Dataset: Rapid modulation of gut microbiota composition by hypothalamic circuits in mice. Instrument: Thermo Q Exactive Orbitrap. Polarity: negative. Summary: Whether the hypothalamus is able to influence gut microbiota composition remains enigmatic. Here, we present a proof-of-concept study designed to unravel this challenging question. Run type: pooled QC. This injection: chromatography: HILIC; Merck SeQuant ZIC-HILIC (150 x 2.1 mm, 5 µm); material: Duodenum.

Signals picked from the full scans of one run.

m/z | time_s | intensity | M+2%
90.9807 | 1795 | 1.5e5 | -
182.9225 | 1795 | 7.1e4 | -
228.9021 | 1795 | 4.0e4 | -
253.8352 | 1795 | 3.6e4 | -
210.8432 | 1795 | 3.6e4 | -
251.8383 | 1795 | 3.5e4 | -
208.9858 | 1795 | 3.4e4 | -
127.0050 | 1795 | 3.0e4 | -
129.9375 | 1795 | 2.8e4 | -
263.8910 | 1795 | 2.1e4 | -
98.9676 | 1795 | 1.9e4 | -
132.8691 | 1799 | 6.6e5 | -
182.9979 | 1799 | 3.6e5 | -
61.9899 | 1799 | 7.8e4 | -
140.0114 | 1799 | 5.4e4 | -
92.0107 | 1799 | 4.3e4 | -
424.1776 | 1799 | 2.8e4 | -
224.0415 | 1799 | 2.6e4 | -
200.9320 | 1799 | 2.5e4 | -
121.9525 | 1799 | 2.5e4 | -
176.0394 | 1799 | 2.1e4 | -
188.0571 | 1799 | 1.9e4 | -
91.9908 | 1802 | 4.3e4 | -
187.0623 | 1802 | 2.7e4 | -
295.2282 | 1802 | 2.3e4 | -
132.9930 | 1805 | 7.7e5 | -
293.1773 | 1805 | 4.5e4 | -
144.0314 | 1805 | 3.6e4 | -
201.9979 | 1805 | 2.8e4 | -
182.9822 | 1809 | 4.7e5 | -
90.9887 | 1809 | 3.4e4 | -
187.0264 | 1809 | 2.7e4 | -
132.0679 | 1809 | 2.3e4 | -
113.0191 | 1809 | 2.0e4 | -
139.9174 | 1809 | 1.7e4 | -
92.9287 | 1812 | 7.9e5 | -
139.0049 | 1812 | 1.1e5 | -
182.9699 | 1812 | 3.5e4 | -
68.0142 | 1812 | 2.8e4 | -
138.0321 | 1815 | 1.2e5 | -
